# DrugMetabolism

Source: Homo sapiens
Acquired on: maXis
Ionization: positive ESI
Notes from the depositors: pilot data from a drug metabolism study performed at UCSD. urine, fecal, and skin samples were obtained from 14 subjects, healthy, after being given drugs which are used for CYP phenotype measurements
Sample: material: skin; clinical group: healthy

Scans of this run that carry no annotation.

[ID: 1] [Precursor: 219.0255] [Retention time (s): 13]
      m/z Abund (%)
-------------------
 147.0068         5
 158.9935         4
 161.9996         7
 177.0102         8
 177.0219         9
 191.0389        12
 195.0195         4
 200.0422        14
 209.0474         8
 219.0267       100
END

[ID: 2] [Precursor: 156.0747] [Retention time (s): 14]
      m/z Abund (%)
-------------------
  97.0231         4
 105.0143         4
 110.0667        81
 111.0164         5
 117.0176         4
 126.0220         9
 135.0289         6
 147.0248         6
 149.0119         7
 156.0748       100
END

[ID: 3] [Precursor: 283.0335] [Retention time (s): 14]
      m/z Abund (%)
-------------------
 144.0330         8
 153.0396         8
 156.0749         6
 162.0415         8
 174.0435        12
 183.0472        37
 184.0466         6
 185.0298         7
 192.0539       100
 193.0529        17
END

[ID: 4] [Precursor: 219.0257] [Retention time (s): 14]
      m/z Abund (%)
-------------------
 108.0429         6
 129.0978         9
 147.1135         7
 161.0298         6
 184.0589        11
 189.0827         9
 189.1145         8
 191.0418         9
 201.0865        11
 219.0268       100
END

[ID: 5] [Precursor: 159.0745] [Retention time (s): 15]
      m/z Abund (%)
-------------------
 110.0690         9
 113.0666        52
 114.0513        11
 114.0904         6
 115.0837        14
 116.0385         9
 119.0014         6
 141.0894         6
 142.0899         8
 159.0733       100
END

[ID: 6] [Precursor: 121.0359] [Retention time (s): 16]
      m/z Abund (%)
-------------------
  93.0393        14
  94.0422         4
 102.0525         3
 103.9269         3
 115.0054         3
 121.0370       100
END

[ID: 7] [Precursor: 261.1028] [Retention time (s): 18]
      m/z Abund (%)
-------------------
  84.0747       100
 102.0487        58
 185.0421        68
 200.0349        71
 206.9972        68
 216.1288        63
 235.0684        66
 237.0497        66
 239.0276        66
 259.0568        74
END

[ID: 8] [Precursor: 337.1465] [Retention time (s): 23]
      m/z Abund (%)
-------------------
 124.0369         2
 151.0761         2
 208.2199         2
 225.0409         2
 235.0183         2
 245.0248         2
 249.0216         2
 334.1704         2
 335.1360         2
 337.1459       100
END

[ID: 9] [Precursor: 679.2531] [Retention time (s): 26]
      m/z Abund (%)
-------------------
 195.0469         4
 243.9272         4
 257.0757         4
 302.9430         4
 337.1039        55
 338.0913         7
 338.1160        12
 348.3998         4
 365.1344       100
 366.1391        28
END

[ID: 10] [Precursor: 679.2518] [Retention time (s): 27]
      m/z Abund (%)
-------------------
 305.0412         5
 337.1042        64
 338.1042        11
 339.1127         6
 365.1376       100
 366.1380        38
 473.0343         5
 560.1448         5
 620.0432         5
 622.0314         6
END

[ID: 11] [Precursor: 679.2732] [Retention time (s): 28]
      m/z Abund (%)
-------------------
 224.0340         4
 308.1639         3
 337.1054        47
 338.1140         6
 339.1092         6
 365.1357       100
 366.1394        20
 367.1418         5
 426.5244         4
 468.8888         3
END

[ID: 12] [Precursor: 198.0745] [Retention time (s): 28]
      m/z Abund (%)
-------------------
 113.9579         5
 126.0494         4
 137.0533        12
 138.0310         6
 153.0719         7
 168.0354         6
 176.9874         6
 178.0620         9
 181.0494         6
 198.0727       100
END

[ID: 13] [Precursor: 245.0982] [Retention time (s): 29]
      m/z Abund (%)
-------------------
 161.9929         8
 167.9305         7
 172.0724        10
 186.0877         7
 188.0928         7
 194.0851         9
 198.0274         8
 224.0272        11
 226.0744         8
 245.0988       100
END

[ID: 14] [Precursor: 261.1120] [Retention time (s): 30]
      m/z Abund (%)
-------------------
  85.0241         7
 127.0367        16
 173.0094         7
 174.9923         6
 197.0352         6
 214.9957        10
 225.0282        10
 227.0103         5
 244.9977         6
 261.1103       100
END

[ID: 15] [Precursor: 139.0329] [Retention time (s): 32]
      m/z Abund (%)
-------------------
 100.0253         6
 125.0510         7
 126.0222         6
 128.0111         8
 128.0923         4
 139.0344       100
END

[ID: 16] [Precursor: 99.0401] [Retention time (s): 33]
      m/z Abund (%)
-------------------
  92.9796         5
  99.0402       100
END

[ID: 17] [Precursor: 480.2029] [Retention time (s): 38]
      m/z Abund (%)
-------------------
 120.0747        11
 121.0799         7
 166.0836       100
 167.0896        13
 240.1193         5
 241.1067         5
 283.0390         5
 337.1038        25
 396.9763         5
 402.9416         6
END

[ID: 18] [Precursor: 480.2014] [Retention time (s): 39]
      m/z Abund (%)
-------------------
 120.0772        17
 121.0811         7
 150.0654         5
 166.0404         5
 166.0836       100
 199.0238         5
 305.0599         4
 337.1068        13
 376.3206         5
 441.0436         5
END

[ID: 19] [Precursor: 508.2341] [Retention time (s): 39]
      m/z Abund (%)
-------------------
 120.0750        35
 163.0733        14
 166.0849       100
 238.0247        13
 337.1057        37
 343.1719         8
 365.1376        12
 378.0671         8
 402.0450         8
 464.9714         8
END

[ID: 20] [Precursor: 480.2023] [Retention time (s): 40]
      m/z Abund (%)
-------------------
 120.0775        24
 157.0469         6
 166.0835       100
 167.0856        20
 313.9891         4
 337.1097         9
 338.1051        18
 364.9411         5
 380.0389         5
 434.9398         4
END

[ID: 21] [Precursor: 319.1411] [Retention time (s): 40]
      m/z Abund (%)
-------------------
 113.1299       100
 139.0367        52
 149.0466        75
 150.0601        81
 157.1279        69
 175.0597        50
 213.0719        54
 223.0594        48
 291.1071        52
 317.0708        50
END

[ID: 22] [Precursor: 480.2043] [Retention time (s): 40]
      m/z Abund (%)
-------------------
 120.0781        22
 139.0723         5
 166.0840       100
 167.0886         8
 177.0061         5
 240.9842         6
 274.0887         6
 289.0668         6
 337.1062        27
 403.0245         5
END

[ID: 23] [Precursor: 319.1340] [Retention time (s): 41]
      m/z Abund (%)
-------------------
  96.0771         7
 147.1104         6
 149.0557         6
 150.0603         8
 157.1409         6
 188.1240         8
 231.0737         6
 244.9820         6
 317.1646        15
 319.1365       100
END

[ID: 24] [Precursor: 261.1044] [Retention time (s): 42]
      m/z Abund (%)
-------------------
 133.0433        83
 146.0952        70
 149.0059        70
 149.0563        60
 159.0695        97
 184.9790       100
 192.9994        70
 215.0595        77
 216.9362        63
 232.1007        97
END

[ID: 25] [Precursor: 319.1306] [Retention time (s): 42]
      m/z Abund (%)
-------------------
 133.0804         6
 149.0606        17
 150.0608         5
 159.0728         5
 175.1001         6
 253.0652         6
 256.0905         6
 256.3005         8
 301.1215         6
 319.1332       100
END

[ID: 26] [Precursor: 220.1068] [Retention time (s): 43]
      m/z Abund (%)
-------------------
  95.0551         7
 105.0294        11
 141.0492         5
 159.0831         4
 173.0607         4
 176.1168       100
 177.1131        10
 188.0505         5
 209.0568         4
 220.1092        31
END

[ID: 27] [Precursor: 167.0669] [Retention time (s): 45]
      m/z Abund (%)
-------------------
  84.9528        19
 105.0304        16
 120.0778        10
 123.0110         9
 125.9830         9
 133.0215         8
 142.9444        10
 143.0321        17
 143.9921        23
 167.0675       100
END

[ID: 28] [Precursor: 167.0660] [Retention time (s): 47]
      m/z Abund (%)
-------------------
  84.9553        13
  93.0726         7
 105.0259        16
 108.0419         8
 125.0308         9
 151.0352         9
 151.0946         4
 162.0035         6
 163.0248        11
 167.0650       100
END

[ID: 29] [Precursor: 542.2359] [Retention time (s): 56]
      m/z Abund (%)
-------------------
 228.1194        17
 337.1039       100
 338.1079        19
END

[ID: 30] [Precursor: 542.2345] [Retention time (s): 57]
      m/z Abund (%)
-------------------
 228.1210        14
 229.1206         2
 337.1052       100
 338.1066        24
 339.1114         3
END

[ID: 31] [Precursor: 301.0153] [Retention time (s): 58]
      m/z Abund (%)
-------------------
 146.1066         4
 185.0866         5
 186.0883        21
 187.0926         8
 204.0387         5
 219.0475         4
 221.0580       100
 222.0597         4
 223.0552        24
 223.0846         6
END

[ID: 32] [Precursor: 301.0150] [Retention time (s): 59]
      m/z Abund (%)
-------------------
 137.0530         2
 157.0798         5
 185.0772         5
 186.0858        20
 206.0328         3
 221.0168         2
 221.0581       100
 222.0602        16
 223.0538        19
 301.0155        11
END

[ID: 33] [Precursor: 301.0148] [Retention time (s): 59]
      m/z Abund (%)
-------------------
 105.0249         3
 157.0827         7
 165.1600         2
 185.0831         4
 186.0882        20
 187.0904         4
 221.0581       100
 222.0620        16
 223.0558        19
 301.0145        15
END

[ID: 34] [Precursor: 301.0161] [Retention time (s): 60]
      m/z Abund (%)
-------------------
 157.0801        13
 185.0795         8
 186.0894        25
 204.0250         3
 221.0576       100
 222.0616        23
 223.0574        19
 257.0833         3
 273.0416         3
 301.0134        13
END

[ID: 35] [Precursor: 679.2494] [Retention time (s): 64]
      m/z Abund (%)
-------------------
 337.1045        47
 338.1045         9
 365.1364       100
 366.1393        26
 367.1488         3
 406.9229         3
 418.9538         4
 514.4938         3
 523.2666         4
 622.0207         3
END

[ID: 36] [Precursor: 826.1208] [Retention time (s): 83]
      m/z Abund (%)
-------------------
 156.0709         7
 188.0672        10
 205.0958        21
 206.0963         7
 490.0125         8
 540.0210        10
 622.0298       100
 623.0391        11
 623.5723         8
 671.4388         8
END

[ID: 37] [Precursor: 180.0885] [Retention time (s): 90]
      m/z Abund (%)
-------------------
 118.0420         8
 126.0945         7
 135.0562         8
 142.0875        11
 143.0969        11
 157.0530         7
 159.0492        10
 163.1068         7
 171.0845       100
 180.0896        90
END

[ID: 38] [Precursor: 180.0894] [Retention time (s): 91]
      m/z Abund (%)
-------------------
 105.0282         6
 125.0910         9
 144.0590         5
 162.0789        17
 166.0341         4
 168.0292         5
 168.0802         6
 170.0647         8
 171.0833        79
 180.0897       100
END

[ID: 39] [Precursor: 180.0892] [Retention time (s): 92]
      m/z Abund (%)
-------------------
 125.0958         6
 160.9843         4
 162.0827         4
 162.1221         3
 168.0853         3
 170.0594         4
 171.0833       100
 173.0475         4
 177.9787         4
 180.0892        97
END

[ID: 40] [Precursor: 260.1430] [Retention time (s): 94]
      m/z Abund (%)
-------------------
 125.0946        20
 139.0636        18
 143.1043       100
 143.9250        15
 162.0657        18
 171.0847        65
 180.0884        59
 217.0731        26
 232.0230        17
 243.0327        35
END

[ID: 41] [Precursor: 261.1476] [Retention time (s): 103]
      m/z Abund (%)
-------------------
  86.0947        67
 111.0671        73
 132.1014        94
 141.0870        58
 144.9567        67
 151.0757        76
 207.1447        85
 219.0327        73
 246.8562        61
 261.1444       100
END

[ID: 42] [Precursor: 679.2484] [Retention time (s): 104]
      m/z Abund (%)
-------------------
 255.0117         4
 337.1022        45
 338.1004         5
 364.0547         4
 365.1373       100
 366.1401        18
 367.1504         4
 422.9458         5
 494.9122         5
 504.9948         4
END

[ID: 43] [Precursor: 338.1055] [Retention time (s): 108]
      m/z Abund (%)
-------------------
 181.0824        58
 182.0863         3
 183.0965         3
 215.0574         4
 285.0634         3
 338.1072       100
END

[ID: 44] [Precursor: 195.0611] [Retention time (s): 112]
      m/z Abund (%)
-------------------
 135.0444         6
 135.0922         6
 138.0667         6
 142.9644         6
 149.0461         6
 154.9660        12
 173.0658         6
 178.9642         6
 190.9544         8
 195.0643       100
END

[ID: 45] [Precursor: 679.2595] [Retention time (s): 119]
      m/z Abund (%)
-------------------
 282.0600         4
 303.0893         4
 337.1039        83
 338.1013         8
 339.1077         4
 339.1359         4
 365.1374       100
 366.1379        25
 367.1387         5
 467.9388         6
END

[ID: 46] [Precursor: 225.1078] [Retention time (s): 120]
      m/z Abund (%)
-------------------
  99.1127         6
 109.0547         6
 141.9594         5
 159.9644         4
 167.1054         4
 178.9986         6
 182.9053         9
 197.9747         5
 214.0584         6
 225.1086       100
END

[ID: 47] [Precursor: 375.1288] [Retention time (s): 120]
      m/z Abund (%)
-------------------
 138.0611         8
 149.0247         8
 149.0569       100
 207.0515        11
 212.9871        11
 293.0595         9
 300.0053         8
 307.9944         9
 334.9447         9
 375.1266        52
END

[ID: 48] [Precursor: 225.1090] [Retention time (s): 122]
      m/z Abund (%)
-------------------
 105.0294        14
 110.0942         5
 159.9705         6
 165.0503         4
 173.0430         4
 176.0641         5
 181.9490         8
 182.9678         4
 205.0465         5
 225.1087       100
END

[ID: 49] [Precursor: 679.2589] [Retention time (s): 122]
      m/z Abund (%)
-------------------
 139.0341         5
 270.8852         4
 283.0626         4
 337.1025        53
 338.1047        11
 338.1386         4
 339.1103         4
 365.1341       100
 366.1441         8
 591.1652         4
END

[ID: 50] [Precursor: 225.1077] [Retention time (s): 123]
      m/z Abund (%)
-------------------
 143.1073         4
 169.0602         3
 179.1649         4
 186.9580         4
 191.0656         4
 205.0473         4
 207.1070         5
 209.0922         5
 217.0780         4
 225.1104       100
END

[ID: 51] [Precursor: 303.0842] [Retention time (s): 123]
      m/z Abund (%)
-------------------
 147.0435        22
 151.0372       100
 174.0933        21
 181.0458        41
 187.0974        21
 204.1195        17
 227.0762        20
 245.0640        17
 247.0745        17
 267.0537        20
END

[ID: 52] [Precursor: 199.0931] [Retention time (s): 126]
      m/z Abund (%)
-------------------
  95.0446        10
 109.0640         6
 121.0620         7
 128.9620         7
 148.9760         7
 158.0058         6
 181.0853        33
 182.0869        12
 183.1002        15
 199.0947       100
END

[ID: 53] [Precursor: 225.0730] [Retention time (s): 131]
      m/z Abund (%)
-------------------
 133.0964         8
 149.0894        10
 163.0397         9
 179.1457         8
 180.0232         8
 181.9495        10
 196.0976         8
 207.1357         9
 215.0189        14
 225.0725       100
END

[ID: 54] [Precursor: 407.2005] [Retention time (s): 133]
      m/z Abund (%)
-------------------
 151.0787         6
 153.0510         7
 223.0875         9
 233.0768         8
 235.0587        13
 337.1091         7
 347.1687       100
 348.1677        12
 349.1783         7
 359.1760         6
END

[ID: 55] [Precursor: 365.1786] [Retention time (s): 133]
      m/z Abund (%)
-------------------
 165.1309         4
 191.0481         4
 193.0550         5
 193.0789         4
 233.0756         4
 243.0998         4
 324.1916         4
 347.1405         6
 347.1716        28
 365.1772       100
END

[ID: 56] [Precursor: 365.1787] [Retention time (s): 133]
      m/z Abund (%)
-------------------
 139.0501         4
 183.0505         5
 188.0502         4
 201.0710         4
 250.0793         4
 269.0652         4
 324.2019         9
 347.1696        20
 363.1600         4
 365.1765       100
END

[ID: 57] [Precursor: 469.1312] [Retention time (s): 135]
      m/z Abund (%)
-------------------
 103.0328         6
 230.0621         6
 233.0747         8
 241.1314         6
 268.0217         5
 269.1827         5
 368.2293         6
 407.1356        12
 409.1123         6
 469.1328       100
END

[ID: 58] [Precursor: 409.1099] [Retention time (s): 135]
      m/z Abund (%)
-------------------
 141.0503         9
 145.0978        12
 213.0760        12
 227.1311        10
 229.0831        10
 249.0730        10
 316.1042         9
 322.0984        10
 407.2212        12
 409.1132       100
END

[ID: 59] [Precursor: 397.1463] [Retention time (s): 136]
      m/z Abund (%)
-------------------
 131.9767        10
 153.0548         7
 170.0255         9
 170.0527         9
 209.0810         8
 221.0816         8
 235.0860        10
 238.0870         7
 291.1043         8
 397.1469       100
END

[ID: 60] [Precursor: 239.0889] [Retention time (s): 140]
      m/z Abund (%)
-------------------
 105.0312         9
 143.0539         8
 151.1145        10
 163.0711        36
 196.1635         8
 210.0617         8
 215.9967        11
 221.1201         8
 223.1372         9
 239.0857       100
END

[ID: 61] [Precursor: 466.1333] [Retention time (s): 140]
      m/z Abund (%)
-------------------
 181.0475        75
 239.1313        11
 250.0644        10
 251.0982        13
 251.1245       100
 252.1306        31
 253.1277         8
 255.1174         8
 268.0847        21
 466.1311        24
END

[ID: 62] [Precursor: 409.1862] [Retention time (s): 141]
      m/z Abund (%)
-------------------
 211.0883        56
 223.0956        40
 233.1017        57
 235.0871        43
 241.1388        57
 261.0393        40
 345.0433        41
 389.1542        44
 391.1914       100
 407.2363        41
END

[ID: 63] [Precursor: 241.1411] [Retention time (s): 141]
      m/z Abund (%)
-------------------
 126.0514        26
 139.0670         5
 159.1074         5
 163.0756         6
 164.0229         6
 165.0789         6
 169.0453         6
 171.0705         5
 223.1335         6
 241.1401       100
END

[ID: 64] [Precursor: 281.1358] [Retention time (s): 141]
      m/z Abund (%)
-------------------
 128.9535         8
 139.0424        13
 173.0347         8
 181.0136         9
 214.0968        10
 215.0184         9
 227.0839         9
 263.1281        22
 264.1420         9
 281.1325       100
END

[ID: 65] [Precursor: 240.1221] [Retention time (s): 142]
      m/z Abund (%)
-------------------
  83.0447         7
 105.0357         8
 126.0501        36
 158.0468         9
 163.0712        16
 174.0624         6
 179.1144         6
 195.0248         7
 220.0833         9
 240.1207       100
END

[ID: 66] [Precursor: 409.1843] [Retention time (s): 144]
      m/z Abund (%)
-------------------
  85.0243         7
 143.1030         7
 209.0807        31
 261.0609        12
 263.1514        11
 269.0744         9
 291.1234         7
 317.0890         8
 407.1877       100
 409.1855        69
END

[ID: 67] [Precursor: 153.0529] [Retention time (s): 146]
      m/z Abund (%)
-------------------
  79.0501         4
  93.0285        18
 111.0385         7
 116.0253         4
 125.0561        18
 129.0312         4
 134.0580         3
 135.0774         5
 150.0571         4
 153.0518       100
END

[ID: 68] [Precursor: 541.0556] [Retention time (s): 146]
      m/z Abund (%)
-------------------
 156.0100        25
 181.0471        28
 271.0313       100
 273.0281        22
 281.1366        25
 283.1160        16
 283.1531        89
 284.1556        18
 479.2474        71
 480.2489        17
END

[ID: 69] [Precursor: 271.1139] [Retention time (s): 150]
      m/z Abund (%)
-------------------
 114.0581        10
 159.0665        16
 169.0828        10
 205.0494        12
 217.0950        10
 221.0650        13
 230.0800        11
 251.1241        16
 252.0889        14
 271.1142       100
END

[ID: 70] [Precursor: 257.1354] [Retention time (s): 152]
      m/z Abund (%)
-------------------
  99.0435         9
 121.0984        10
 127.0748        11
 163.0716         9
 193.1573         6
 197.0731         6
 209.0915         7
 227.2483         7
 239.1633         8
 257.1337       100
END

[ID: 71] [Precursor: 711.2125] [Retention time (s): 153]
      m/z Abund (%)
-------------------
 270.2196         6
 366.1379         5
 369.2252         9
 392.7371         5
 397.1720         8
 541.2027         6
 549.1624        27
 550.1527         6
 651.5909         6
 711.2114       100
END

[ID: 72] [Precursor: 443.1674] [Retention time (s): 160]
      m/z Abund (%)
-------------------
 147.1122         8
 215.1226        10
 233.0811        11
 249.0794        11
 283.1561         8
 355.0853        14
 427.0500        10
 441.1187         8
 441.2186        15
 443.1716       100
END

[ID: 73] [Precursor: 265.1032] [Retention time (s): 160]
      m/z Abund (%)
-------------------
 109.1060        10
 159.0779        16
 181.0639         9
 214.0759        12
 216.1137        10
 231.0998        11
 248.9871         9
 249.1116        62
 249.1472        15
 265.1045       100
END

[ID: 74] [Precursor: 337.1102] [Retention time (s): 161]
      m/z Abund (%)
-------------------
 193.9358         1
 225.0613         1
 265.0954         1
 277.0925         1
 285.0643         1
 315.1475         1
 321.1344         1
 335.1338         1
 335.1936         1
 337.1055       100
END

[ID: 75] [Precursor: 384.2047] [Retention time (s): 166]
      m/z Abund (%)
-------------------
 125.0942         5
 193.0836         6
 251.1177         5
 252.0757         5
 285.0794         6
 364.1133         6
 377.2383         5
 382.1918         7
 382.6862         6
 384.2036       100
END

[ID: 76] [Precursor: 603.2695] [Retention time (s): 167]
      m/z Abund (%)
-------------------
 227.0575         5
 245.0688        11
 246.0730         3
 263.0802        14
 415.1646       100
 416.1692        26
 417.1675         4
 433.1740         5
END

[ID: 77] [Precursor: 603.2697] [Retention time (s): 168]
      m/z Abund (%)
-------------------
 209.0463         2
 227.0579         4
 245.0703        12
 263.0791        13
 291.1290         2
 365.1336         2
 415.1658       100
 416.1694        26
 417.1706         5
 433.1731         3
END

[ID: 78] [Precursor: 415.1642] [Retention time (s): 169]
      m/z Abund (%)
-------------------
  89.0552        38
 133.0837        33
 166.0872        19
 177.1110        20
 188.0994        14
 227.0613        15
 245.0699        22
 263.0787        59
 413.2232        15
 415.1655       100
END

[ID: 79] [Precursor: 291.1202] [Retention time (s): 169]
      m/z Abund (%)
-------------------
  85.0328         4
 133.0590         4
 162.0585         4
 181.0248         4
 214.0808         4
 221.1938         4
 250.0985         4
 276.1660         7
 281.1112         8
 291.1218       100
END

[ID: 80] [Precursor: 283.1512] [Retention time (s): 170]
      m/z Abund (%)
-------------------
  99.0754         6
 124.0820         6
 156.0382         6
 165.0927        11
 183.1015        20
 185.1288         5
 210.0369         6
 234.1036         5
 264.1251         6
 283.1518       100
END

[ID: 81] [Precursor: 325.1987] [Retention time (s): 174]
      m/z Abund (%)
-------------------
 152.0720         2
 165.1061         2
 182.1371         2
 222.1445         2
 247.0609         2
 265.1421         3
 323.1448        11
 323.1819         7
 323.2323         3
 325.1986       100
END

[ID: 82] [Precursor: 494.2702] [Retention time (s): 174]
      m/z Abund (%)
-------------------
  89.0542        84
 124.0770        14
 133.0822       100
 151.0338        14
 155.0963        43
 177.1100        49
 199.1172        13
 281.1364        11
 491.2636        26
 494.2731        79
END

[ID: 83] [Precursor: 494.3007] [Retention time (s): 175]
      m/z Abund (%)
-------------------
 133.0829        60
 230.0675        34
 233.0787        23
 267.0559        59
 283.1519        37
 285.0134        39
 285.0660        62
 303.0328       100
 459.1384        32
 460.1387        24
END

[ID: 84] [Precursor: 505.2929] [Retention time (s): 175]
      m/z Abund (%)
-------------------
  89.0563        23
 133.0823        21
 179.0035        15
 215.0240        14
 233.0755        18
 267.0513        28
 285.0620        22
 295.0482       100
 313.0603        69
 459.1293        15
END

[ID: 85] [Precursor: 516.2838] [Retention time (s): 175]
      m/z Abund (%)
-------------------
 133.0837        13
 135.1106         7
 177.1106        10
 211.1627        12
 233.0750         9
 305.1367        10
 307.1533        18
 309.1786         8
 513.2734        11
 516.2831       100
END

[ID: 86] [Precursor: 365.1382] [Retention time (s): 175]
      m/z Abund (%)
-------------------
 105.0309         7
 165.0859         5
 215.0958         5
 243.1007         6
 251.1211         8
 260.1218         9
 265.0222         7
 309.1628        12
 363.1776        13
 365.1381       100
END

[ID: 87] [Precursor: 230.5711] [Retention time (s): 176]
      m/z Abund (%)
-------------------
 105.0294       100
 149.0560        26
 160.9890        16
 163.0258        20
 178.9984        32
 181.0354         9
 197.0114        37
 207.0541        18
 215.0220        39
 225.0633        13
END

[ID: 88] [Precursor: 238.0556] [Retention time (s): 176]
      m/z Abund (%)
-------------------
 105.0304       100
 106.0331        12
 149.0591        60
 150.0601        14
 163.0765        17
 194.9760        10
 195.9727        10
 220.9881        12
 221.1274        11
 231.0020        15
END

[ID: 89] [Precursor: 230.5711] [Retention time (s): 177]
      m/z Abund (%)
-------------------
 105.0288       100
 106.0334        12
 149.0567        24
 160.9884        11
 163.0264        16
 179.0004        26
 197.0116        36
 207.0515        15
 215.0208        54
 225.0660        21
END

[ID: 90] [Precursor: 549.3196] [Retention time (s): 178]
      m/z Abund (%)
-------------------
  89.0541         4
 133.0802         4
 144.0736         3
 177.1127         3
 188.1010         5
 210.1173         3
 233.0766        14
 337.1048       100
 338.1073        18
 339.1117         3
END

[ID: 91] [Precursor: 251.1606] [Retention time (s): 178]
      m/z Abund (%)
-------------------
  97.0611         6
 105.0250        15
 177.0590         6
 185.0467         6
 193.1159         6
 210.9998         6
 214.0933         7
 222.0913         8
 233.1165        11
 251.1633       100
END

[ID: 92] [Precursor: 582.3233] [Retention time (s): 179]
      m/z Abund (%)
-------------------
 133.0834         7
 232.1299         7
 267.1583         9
 337.0972        11
 571.3178         5
 579.3072        13
 579.8163         6
 579.8661         9
 580.3352         7
 582.3208       100
END

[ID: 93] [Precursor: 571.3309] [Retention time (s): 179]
      m/z Abund (%)
-------------------
  89.0541        24
 133.0831        20
 166.0898        23
 177.1110        34
 188.1049        13
 210.1191        15
 365.1334       100
 568.3141        15
 569.2870        21
 569.3404        23
END

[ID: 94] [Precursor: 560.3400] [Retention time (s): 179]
      m/z Abund (%)
-------------------
  87.0404        31
  89.0523        56
 102.0632        31
 133.0827        94
 177.1102        70
 199.1215        47
 233.0894        40
 265.1617        41
 337.1017       100
 351.1721        32
END

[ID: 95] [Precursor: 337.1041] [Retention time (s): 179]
      m/z Abund (%)
-------------------
 170.0612         1
 181.0417         1
 199.0923         1
 205.1288         1
 256.0649         1
 300.8045         1
 308.0948         1
 335.1224         1
 335.1840        16
 337.1049       100
END

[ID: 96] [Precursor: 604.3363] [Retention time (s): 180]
      m/z Abund (%)
-------------------
 144.0757         5
 177.1113         4
 188.0988         5
 232.1261         5
 337.0975         4
 365.1381        12
 601.3238         8
 601.8351         4
 601.8622         7
 604.3365       100
END

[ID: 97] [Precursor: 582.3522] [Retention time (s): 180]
      m/z Abund (%)
-------------------
  89.0551       100
 133.0818        79
 177.1077        50
 199.1227        98
 221.1385        57
 267.1555        58
 268.0818        40
 268.1585        38
 337.1080        50
 580.3378        30
END

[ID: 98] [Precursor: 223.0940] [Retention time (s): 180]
      m/z Abund (%)
-------------------
  75.0035         6
 135.0748         5
 150.0775         6
 163.0055         5
 163.0550         7
 173.0066         7
 186.0483         6
 203.0494         5
 207.1356         5
 223.0960       100
END

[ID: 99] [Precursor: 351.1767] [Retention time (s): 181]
      m/z Abund (%)
-------------------
 127.1084         6
 149.0619         9
 183.1785         7
 199.0965         7
 209.0739         8
 235.0921        11
 293.1394        20
 314.1014         9
 349.1974        46
 351.1773       100
END

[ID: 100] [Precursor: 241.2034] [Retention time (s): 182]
      m/z Abund (%)
-------------------
 105.0253        10
 123.1133        16
 124.1157        14
 130.9765        11
 168.0843        10
 187.0654         8
 205.1187        16
 234.9847         8
 238.0336         9
 241.2057       100
END
